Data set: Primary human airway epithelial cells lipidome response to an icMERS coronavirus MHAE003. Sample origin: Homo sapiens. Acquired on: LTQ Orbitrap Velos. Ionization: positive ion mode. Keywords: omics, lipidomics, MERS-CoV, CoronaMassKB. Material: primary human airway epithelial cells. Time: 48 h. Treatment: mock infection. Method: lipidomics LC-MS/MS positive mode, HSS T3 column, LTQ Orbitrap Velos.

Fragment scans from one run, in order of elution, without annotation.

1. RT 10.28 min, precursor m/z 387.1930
105.0334,0.04
106.9156,0.02
175.0154,0.10
176.0184,0.03
221.0953,0.06
231.0777,0.03
232.0803,0.04
275.0668,0.04
276.0720,0.06
304.1643,0.08
330.2056,0.02
331.1296,0.21
332.1335,1.00

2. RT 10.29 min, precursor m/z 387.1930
221.2071,0.25
221.9023,0.04
297.3133,0.06
304.3701,0.03
325.3394,0.03
331.3316,0.68
332.2871,1.00
333.0114,0.15
343.2649,0.02

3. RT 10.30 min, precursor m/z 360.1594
119.1458,0.04
138.1281,0.03
171.1282,0.04
215.1941,0.03
237.2130,0.04
240.2781,0.03
246.2708,0.03
248.2522,0.03
258.2939,0.03
265.3156,0.03
296.1923,0.05
297.2803,0.17
298.0375,0.03
303.3594,0.13
313.2983,0.03
316.3684,0.05
317.3492,0.03
325.3634,0.13
327.3505,0.04
340.8206,0.04
342.4087,1.00
343.3351,0.37

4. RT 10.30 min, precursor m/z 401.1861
91.0540,0.03
105.0335,0.02
119.0490,1.00
123.1168,0.02
138.1275,0.03
140.1432,0.06
149.0594,0.06
163.1105,0.02
219.1374,0.06
221.1511,0.04
241.0850,0.06
246.1869,0.03
247.1699,0.03
299.1251,0.05
354.2413,0.09
365.3203,0.03
383.3294,0.05

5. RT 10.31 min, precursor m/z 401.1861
241.2264,0.03
247.2618,0.04
256.2706,0.04
265.2156,0.63
265.9785,0.06
299.3090,0.03
327.4052,0.03
337.3618,0.19
338.4037,0.12
340.3464,0.02
341.2985,0.06
345.3590,0.06
355.4156,0.10
356.3672,0.07
365.3888,0.08
366.4178,0.02
369.3898,0.07
382.4609,0.07
383.3586,1.00
384.3259,0.09

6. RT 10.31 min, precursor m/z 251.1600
95.0854,0.03
105.0334,0.03
109.1011,0.03
121.0283,0.02
121.1009,0.03
123.0803,0.14
123.1167,0.02
131.0855,0.02
137.0958,0.03
147.1168,0.03
149.0595,1.00
159.1166,0.03
167.0700,0.18
180.1097,0.05
187.1479,0.04
191.1427,0.03
221.1171,0.03
232.1781,0.03
233.1169,0.14
233.1529,0.04
233.1908,0.04
251.1631,0.33

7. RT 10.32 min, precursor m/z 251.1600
109.1133,0.04
121.1491,0.06
123.1128,0.45
145.1062,0.03
149.1047,0.43
151.1268,0.04
154.1854,0.07
159.1747,0.03
167.1287,0.17
175.1601,0.06
177.1558,0.10
181.1851,0.04
187.2104,0.08
191.1296,0.14
193.2202,0.08
195.2234,0.11
205.2531,0.12
215.2444,0.16
219.2780,0.04
221.2316,0.05
233.2237,1.00
233.9452,0.13

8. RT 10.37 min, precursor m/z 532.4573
281.3003,0.14
307.3270,0.02
378.4630,0.12
393.4231,0.53
394.0428,0.05
420.4874,1.00
469.4461,0.02
514.4772,0.10
515.3556,0.05

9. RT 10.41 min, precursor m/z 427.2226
129.1003,0.07
269.3372,0.39
287.3378,0.09
295.2679,0.10
297.3070,0.09
305.3538,0.16
311.3344,0.08
314.3290,0.19
353.3420,0.17
363.3978,0.12
364.3817,0.08
367.3929,0.15
369.4529,0.13
371.3406,0.13
380.4389,0.12
381.4183,0.24
391.4115,0.19
395.3547,0.23
396.2703,0.10
408.4644,0.33
409.4444,1.00
410.4515,0.25

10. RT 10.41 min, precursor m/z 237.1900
105.0335,0.07
107.0856,0.04
109.1011,0.04
116.9679,1.00
119.0490,0.26
121.1012,0.05
131.0491,0.06
134.9784,0.11
135.1168,0.04
137.0961,0.04
153.0909,0.05
159.0441,0.08
163.1479,0.04
167.1066,0.04
179.1430,0.07
181.1223,0.05
191.0854,0.39
195.0359,0.94
209.0958,0.32
219.0802,0.11
219.1375,0.05
219.1740,0.07

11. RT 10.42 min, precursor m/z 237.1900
115.0833,0.04
119.1355,0.34
123.1456,0.08
135.1484,0.05
137.1311,0.06
153.1896,0.11
161.1734,0.05
177.1871,0.09
181.2020,0.11
193.2135,0.05
195.0751,0.70
205.2458,0.03
209.1474,0.14
209.9282,0.03
219.2637,1.00

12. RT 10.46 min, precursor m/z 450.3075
97.0649,0.03
101.0585,0.03
105.0696,0.13
107.0861,0.03
116.9322,0.02
124.8794,0.02
138.8388,0.02
140.1428,0.03
167.0945,0.03
248.8327,0.02
268.2626,0.03
279.2296,0.06
308.1964,0.61
337.2757,0.03
367.6606,0.02
374.2427,0.39
392.2533,1.00
450.3139,0.07

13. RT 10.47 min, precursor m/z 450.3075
392.4252,1.00
393.3487,0.05
394.3530,0.03
404.4483,0.05
405.3541,0.16
432.4767,0.14
433.4350,0.05

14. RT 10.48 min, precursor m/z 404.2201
191.2409,0.07
205.2582,0.04
241.2250,0.07
302.3295,0.06
306.3335,0.07
320.2999,0.05
341.3261,0.37
342.3592,0.06
343.3759,0.12
344.3659,0.14
345.3774,0.05
346.4101,0.07
348.3341,0.05
358.4442,0.07
359.3275,0.28
361.4441,0.06
369.4180,0.07
372.3760,0.10
376.4315,0.21
385.3971,0.26
386.4021,1.00
387.3003,0.42

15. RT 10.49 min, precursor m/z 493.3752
102.1277,1.00
380.2526,0.10
381.2566,0.06
392.2536,0.03

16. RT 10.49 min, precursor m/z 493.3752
226.2564,0.02
338.4212,0.09
380.4200,1.00
381.3856,0.43
382.0367,0.04
391.8029,0.02
392.4376,0.66
393.4138,0.21
394.4175,0.09
435.5216,0.03
475.5258,0.06
476.4667,0.05

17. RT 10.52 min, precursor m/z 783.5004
207.1817,0.03
374.4071,0.08
379.4627,0.02
392.4175,1.00
397.4016,0.06
400.3975,0.03
409.3775,0.08
501.3868,0.02
643.3204,0.03
663.3466,0.03
667.0963,0.02
698.8046,0.03
708.1245,0.05
709.7295,0.04
711.0394,0.03
723.5848,0.06
724.5930,0.03
747.4762,0.06
751.4867,0.11
765.1149,0.08
765.9120,0.13
766.8049,0.04

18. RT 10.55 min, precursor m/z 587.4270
124.1420,0.25
139.1411,0.02
195.1272,0.05
196.1836,1.00
196.8378,0.12
392.3722,0.09
475.5717,0.02
569.4801,0.02

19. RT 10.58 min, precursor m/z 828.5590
409.3105,0.29
410.3252,0.15
436.4847,0.13
639.2255,0.17
643.8949,0.81
649.6868,0.18
660.8165,0.19
715.8207,0.20
716.7896,0.22
730.8484,0.18
741.7560,1.00
745.1743,0.14
747.7495,0.15
761.7819,0.16
768.6805,0.36
783.5282,0.35
793.7349,0.34
796.0013,0.20
796.8071,0.45
799.3644,0.21
810.7374,0.93
811.5822,0.39

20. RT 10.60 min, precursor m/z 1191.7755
519.4551,0.15
696.6989,0.06
777.3822,0.33
859.7229,0.31
924.7980,0.27
1020.0763,0.12
1060.8387,0.39
1084.3054,0.20
1090.8342,0.12
1099.4266,0.37
1106.6859,0.21
1148.9377,0.05
1155.6608,0.24
1173.7991,0.46
1174.7410,0.25
1191.7793,1.00

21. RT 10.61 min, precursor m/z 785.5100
392.4760,0.50
393.4108,1.00
394.4098,0.75
399.2899,0.40
409.2979,0.15
585.5892,0.08
590.1960,0.08
592.3578,0.12
613.5854,0.09
645.6814,0.10
653.6451,0.12
673.7888,0.07
684.9076,0.08
725.5525,0.14
749.5220,0.12
753.6555,0.17
755.3112,0.17
766.7863,0.07
767.7578,0.50
768.6714,0.18
769.2882,0.07
777.1580,0.10

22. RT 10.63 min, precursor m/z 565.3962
156.1852,0.16
174.1724,0.28
174.8036,0.03
392.3764,1.00
393.0855,0.07
547.5357,0.61

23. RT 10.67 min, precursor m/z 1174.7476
485.0141,0.26
572.5198,0.04
599.4178,0.16
617.7609,0.33
671.7913,0.17
684.9808,0.08
735.7627,0.15
866.2870,0.41
904.0193,0.35
972.6189,0.15
982.6543,0.08
1044.8638,0.11
1054.7520,1.00
1076.9888,0.12
1088.0612,0.50
1089.8209,0.33
1129.8851,0.49
1138.9865,0.28
1156.5127,0.70
1157.4281,0.58

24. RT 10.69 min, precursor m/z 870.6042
323.3338,0.05
409.4207,0.06
410.4251,0.08
443.6583,0.05
448.4010,0.05
479.5658,0.07
498.5394,0.06
608.7672,0.05
685.8361,1.00
716.5414,0.05
738.0305,0.06
758.9077,0.05
770.6630,0.06
786.3823,0.06
803.7885,0.31
814.6992,0.05
821.8899,0.09
834.9109,0.08
835.9011,0.10
839.2163,0.08
852.5818,0.13
853.5316,0.14

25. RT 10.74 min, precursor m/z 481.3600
392.4485,0.28
393.4357,1.00
394.4265,0.37
421.4038,0.03
449.4287,0.02
463.5247,0.07

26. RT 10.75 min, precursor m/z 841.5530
288.2776,0.14
387.1948,0.14
449.3159,0.22
450.3427,1.00
487.5696,0.13
529.4736,0.16
653.4271,0.15
656.8654,0.88
687.6056,0.20
701.7561,0.23
702.9171,0.23
704.4631,0.23
729.7689,0.20
743.6379,0.15
755.9629,0.13
764.8711,0.15
781.8713,0.16
806.6794,0.23
809.7135,0.34
817.3146,0.16
823.6915,0.76
824.7611,0.29

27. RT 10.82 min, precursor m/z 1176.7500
457.3519,0.38
567.7122,0.17
599.3379,0.32
720.6037,0.19
791.3635,0.99
807.5824,0.28
808.6985,0.33
832.3833,0.48
842.6577,0.37
857.6710,0.17
879.7972,0.41
888.9869,0.32
896.6205,0.46
905.5774,0.21
968.4755,0.21
983.6654,0.35
1025.6276,0.30
1113.0332,0.31
1115.9052,1.00
1144.9805,0.40
1160.0448,0.59
1174.0930,0.38

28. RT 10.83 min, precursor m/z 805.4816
96.9035,0.03
102.0302,0.02
128.0531,0.03
148.1410,0.02
150.8236,0.03
153.0511,0.02
199.1678,0.10
200.1721,0.11
274.1468,0.02
277.9528,0.03
313.8050,0.03
383.2513,0.03
392.2437,0.03
414.2356,1.00
443.9180,0.03
588.6132,0.03
622.3903,0.03
762.4350,0.02
792.7174,0.03
805.4697,0.25

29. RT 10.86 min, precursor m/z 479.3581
93.0369,0.04
106.0822,0.04
120.0824,0.04
159.8056,0.03
180.0356,0.04
186.8485,0.04
201.8525,0.04
308.1964,0.82
358.1991,0.04
374.2426,0.42
392.2535,1.00
427.7108,0.05
434.4900,0.04
438.1514,0.04
460.7225,0.05

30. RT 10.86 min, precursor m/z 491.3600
100.1121,0.50
308.1967,0.30
374.2434,0.25
379.2688,0.03
392.2539,1.00

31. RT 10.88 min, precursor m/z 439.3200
118.1468,0.04
126.9714,0.05
140.1433,0.06
141.0862,0.05
149.0590,0.12
207.1116,0.08
208.1169,0.06
293.0930,0.05
302.9939,0.04
308.1966,0.19
309.1997,0.75
310.2026,1.00
327.0778,0.22
335.9787,0.04
369.3527,0.04
375.2433,0.10
376.2490,0.54
394.2590,0.20
395.1266,0.05
435.4292,0.06

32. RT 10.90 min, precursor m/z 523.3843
132.1483,1.00
383.4017,0.02
391.4469,0.03
392.3976,0.13
393.3893,0.13
410.4966,0.08
411.4985,0.06
421.3411,0.40
436.4627,0.02
447.4337,0.04
449.4965,0.07
463.4379,0.12
464.7822,0.02
467.4288,0.02
477.4801,0.03
478.5312,0.05
487.4898,0.05
488.6753,0.02
491.4408,0.08
505.3808,0.38
506.4038,0.08

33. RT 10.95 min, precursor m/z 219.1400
107.1032,0.10
121.1534,0.07
123.0918,0.07
135.1477,0.28
151.1402,0.05
163.1102,0.35
163.8419,0.04
173.2026,0.26
177.1575,0.26
178.0527,0.04
191.0879,0.31
201.2138,1.00
202.0511,0.06

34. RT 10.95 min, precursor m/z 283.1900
95.0855,0.12
109.1011,0.20
119.0490,0.16
123.1167,0.14
135.0803,0.12
139.0754,0.08
151.1479,0.10
157.0495,0.11
163.1480,0.18
165.1636,0.36
181.0857,0.15
187.1480,0.08
191.1431,0.11
195.1379,0.68
205.1584,0.19
209.1534,0.47
223.1688,0.07
233.1535,0.27
251.1640,0.18
265.1793,0.14
265.2159,0.25
283.1880,1.00

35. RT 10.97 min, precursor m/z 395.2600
91.0507,0.04
127.0718,0.05
140.1070,0.15
141.1105,0.05
149.0600,0.08
154.1624,0.04
155.9122,0.03
239.1973,0.22
240.2010,0.12
281.1953,0.49
282.2002,1.00
283.1860,0.69
283.2116,0.12
308.1935,0.12
309.2003,0.28
310.2027,0.65
311.2051,0.88
364.1671,0.04
376.2507,0.09
377.2523,0.66
377.3368,0.05

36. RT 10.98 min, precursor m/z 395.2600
282.3371,0.14
283.3338,0.10
309.3829,0.04
310.3468,0.10
374.4476,0.04
375.4323,0.06
376.4220,1.00
377.4104,0.48
378.3180,0.02

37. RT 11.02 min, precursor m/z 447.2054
95.0256,0.04
136.0523,0.05
147.1167,0.04
161.0726,0.04
165.0310,0.52
241.0621,0.15
297.1248,0.27
335.0800,0.02
353.1875,1.00
391.1431,0.39
447.2056,0.71

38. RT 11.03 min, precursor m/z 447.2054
136.0985,0.03
297.2766,0.05
335.2102,0.03
344.3922,0.05
345.3790,0.08
346.3351,0.03
353.3108,0.66
391.2639,1.00
392.0733,0.04
428.4233,0.04
429.4436,0.20
430.4918,0.07
431.2568,0.11

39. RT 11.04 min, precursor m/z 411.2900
123.1664,0.03
225.2226,0.04
253.3010,0.03
261.2507,0.03
263.3186,0.03
267.3220,0.03
279.3452,0.04
294.7839,0.03
309.3835,0.05
310.2983,0.07
311.3710,0.04
321.3507,0.03
337.3864,0.09
351.3521,0.19
355.3358,0.10
365.4012,0.09
366.3824,0.04
369.4518,0.03
375.4478,0.10
376.4617,0.04
379.3975,0.09
393.4204,1.00

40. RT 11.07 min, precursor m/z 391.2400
289.1783,0.21
297.1239,0.01
306.1811,0.62
307.1851,0.65
308.1731,0.02
363.2455,0.02
373.2356,0.02
391.2420,1.00

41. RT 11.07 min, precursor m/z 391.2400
223.1574,0.05
289.2962,0.76
289.9731,0.02
306.3149,1.00
307.3026,0.89
308.3182,0.10
362.4298,0.05
363.4170,0.03
372.4047,0.05
373.3767,0.12

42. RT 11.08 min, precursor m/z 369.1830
105.0334,0.08
105.0699,0.04
119.0490,0.09
123.1168,0.02
135.0804,0.05
142.0388,0.11
149.0596,0.10
155.0467,0.06
175.0152,0.17
181.0260,0.02
209.0954,0.04
227.0464,0.12
245.0934,0.04
256.1514,0.18
257.0571,0.35
257.1536,0.02
309.1720,0.02
313.1198,1.00
327.0776,0.03
327.1821,0.02

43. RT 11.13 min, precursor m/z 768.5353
184.1804,0.20
302.2448,0.07
385.3752,0.38
467.4671,1.00
468.3190,0.04
585.5388,0.20
628.6685,0.03
668.6288,0.32
750.8210,0.05

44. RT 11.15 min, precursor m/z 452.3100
116.1569,0.03
297.2833,0.09
324.3915,0.05
339.3331,0.29
340.3470,0.19
350.3969,0.03
351.4259,0.03
378.3615,0.06
379.4690,0.04
389.4316,0.06
390.3985,0.03
391.4545,0.10
392.4068,0.57
393.4035,1.00
394.3684,0.73
406.4152,0.06
407.4176,0.12
416.4708,0.08
419.4272,0.03
420.4701,0.06
434.4389,0.47
435.4429,0.69

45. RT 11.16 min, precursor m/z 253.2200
113.0892,0.09
123.1308,0.09
125.1499,0.18
135.1531,0.06
137.1166,0.10
138.1770,0.18
139.1246,0.13
141.1765,0.12
151.1565,0.11
154.1747,0.06
169.1927,0.08
178.1995,0.11
179.2121,0.13
180.2231,0.29
181.2313,0.34
195.2418,0.24
196.2533,0.35
197.2085,1.00
207.2519,0.25
211.2680,0.15
221.2400,0.10
225.2420,0.09

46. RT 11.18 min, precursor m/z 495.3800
103.1409,0.15
104.1310,0.06
348.3582,0.05
382.4637,0.04
383.3203,0.02
392.3997,1.00
393.4006,0.23
394.4173,0.30
435.4114,0.09
437.4403,0.03
439.3499,0.06
449.4489,0.02
450.3878,0.06
463.2564,0.03
476.5292,0.03
477.4984,0.14
478.4668,0.03

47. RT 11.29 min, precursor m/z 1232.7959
695.6384,0.47
700.9771,0.37
774.7379,0.47
877.4104,0.48
882.3218,0.90
901.1558,0.76
914.2438,0.56
948.8912,0.35
961.0720,0.99
966.1575,0.59
988.9744,0.23
1011.9666,0.57
1047.6536,0.68
1066.1295,0.46
1082.9270,0.27
1099.7588,0.76
1152.0803,0.34
1161.5032,0.30
1176.4165,0.71
1189.5190,0.51
1214.6652,1.00
1220.7013,0.30

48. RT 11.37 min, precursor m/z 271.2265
85.1005,0.05
97.0297,0.05
121.0715,0.05
135.0918,0.07
141.1417,0.10
145.0286,0.09
149.1713,0.17
163.1066,0.06
173.1706,0.12
185.2167,0.05
197.2065,0.36
213.2617,0.26
215.2205,1.00
225.2136,0.45
229.2318,0.43
229.9784,0.14

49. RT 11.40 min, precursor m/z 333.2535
123.1061,0.06
149.1083,0.09
179.1537,0.03
189.2120,0.06
191.1997,0.04
193.0224,0.04
211.2198,0.13
219.2803,0.03
221.2313,0.05
231.1999,0.05
233.2246,0.03
237.2966,0.03
249.3060,0.04
259.3080,0.08
261.2219,0.04
273.2747,0.06
277.2557,0.12
287.2917,0.10
289.3564,0.05
303.2493,0.03
314.7147,0.03
315.3546,1.00

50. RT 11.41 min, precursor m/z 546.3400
392.4726,0.03
395.3911,0.24
409.4292,0.31
410.4340,0.15
427.4017,0.04
434.4604,0.08
447.3218,0.05
455.4462,0.21
456.4673,0.14
457.4537,0.47
469.4799,1.00
470.4150,0.04
483.4877,0.81
485.4985,0.03
499.4692,0.06
500.5384,0.03
501.4084,0.09
511.5549,0.03
514.5173,0.03
527.6208,0.04
528.5349,0.09
529.5071,0.03

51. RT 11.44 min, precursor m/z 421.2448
140.1433,0.14
149.0596,0.02
281.2445,0.25
282.2483,0.04
307.2604,0.05
308.2551,0.08
376.2593,1.00
421.2508,0.04

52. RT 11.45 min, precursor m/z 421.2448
281.3382,0.10
282.3193,0.02
308.3313,0.03
319.2713,1.00
320.3634,0.04
337.2780,0.17
375.3713,0.07
376.3645,0.35
403.4091,0.06
404.4109,0.05

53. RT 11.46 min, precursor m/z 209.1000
95.1172,0.11
99.1234,0.02
109.1358,0.06
129.0995,0.04
130.0365,0.04
131.1033,0.19
135.1783,0.18
137.1378,0.04
149.1498,0.19
149.8379,0.02
153.1901,0.25
163.2112,0.11
180.0376,0.04
191.2387,1.00

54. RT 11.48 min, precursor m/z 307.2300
113.1454,0.05
125.1447,0.05
139.1756,0.04
141.1145,0.04
151.1892,0.11
161.1461,0.04
165.1754,0.07
166.8826,0.09
191.2364,0.06
194.9957,0.04
201.2166,0.04
205.2640,0.08
207.2089,0.04
209.2343,0.05
230.1742,0.04
235.2765,0.12
247.2852,0.12
263.2854,0.07
271.2918,1.00

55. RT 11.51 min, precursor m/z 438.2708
275.0639,0.03
291.1938,0.07
298.0789,0.02
298.2010,0.14
308.1970,0.29
309.1996,0.61
318.8954,0.02
338.2321,0.39
358.2010,0.02
374.2456,0.05
375.2472,0.50
392.2521,0.08
393.2571,1.00

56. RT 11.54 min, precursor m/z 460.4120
140.1691,0.10
348.4080,1.00
349.3202,0.04
442.4823,0.02

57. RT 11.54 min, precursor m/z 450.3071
337.3789,0.02
348.1924,0.04
352.6569,0.03
355.3770,0.04
362.3634,0.20
363.4090,0.16
376.4286,0.04
387.3194,0.05
390.3688,0.04
391.4634,0.06
392.3972,1.00
393.3433,0.12
394.1929,0.19
404.4120,0.23
405.4152,0.29
408.4227,0.02
413.4870,0.03
414.4925,0.05
415.4248,0.03
418.4308,0.08
432.4459,0.30
433.3806,0.10

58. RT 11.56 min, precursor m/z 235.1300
113.1295,0.31
123.1228,0.03
135.1663,1.00
137.1625,0.02
149.1784,0.06
151.1272,0.03
167.1765,0.10
175.1849,0.26
175.9602,0.02
181.1941,0.02
189.1613,0.06
198.2340,0.03

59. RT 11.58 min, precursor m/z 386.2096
233.2800,0.04
249.2152,0.02
330.3872,0.05
335.6774,0.05
351.3878,0.04
354.4256,0.02
369.3539,1.00
370.1646,0.04

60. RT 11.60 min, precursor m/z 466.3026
319.3610,0.29
320.3892,0.22
337.4079,0.05
338.3709,0.03
375.4283,0.02
411.2173,0.02
421.4210,1.00
422.4072,0.94
423.0190,0.07
449.5126,0.04

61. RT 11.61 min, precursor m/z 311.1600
91.0542,0.04
105.0335,0.06
107.0491,0.03
109.1011,0.03
121.0283,0.03
133.0647,0.06
135.0803,0.06
140.1432,0.04
149.0595,0.24
149.0959,0.05
161.0594,0.07
161.0959,0.27
173.0959,0.05
177.0910,0.06
189.0909,0.23
191.0854,0.04
255.1352,0.03
282.1248,0.19
283.1330,0.06
283.1692,0.85
293.1536,0.16
311.1640,1.00

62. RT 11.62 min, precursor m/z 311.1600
123.1667,0.04
137.0875,0.03
149.1198,0.05
177.1436,0.04
189.1486,0.32
197.1489,0.04
209.2170,0.04
222.2271,0.03
223.2280,0.03
225.2600,0.06
233.2446,0.04
251.2560,0.04
253.2350,0.06
254.3128,0.08
255.2496,0.08
265.2981,0.05
266.2787,0.03
275.2929,0.08
279.3220,0.08
283.2673,1.00
292.3314,0.06
293.3353,0.93

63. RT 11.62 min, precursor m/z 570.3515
115.0389,0.03
123.1168,0.24
140.1069,0.05
155.1303,0.04
159.0651,0.04
176.0916,0.05
202.1073,0.06
216.1229,1.00
242.1385,0.04
258.1334,0.04
298.2012,0.03
316.1993,0.04
356.2302,0.89
382.2459,0.03
416.2273,0.02
570.3512,0.98
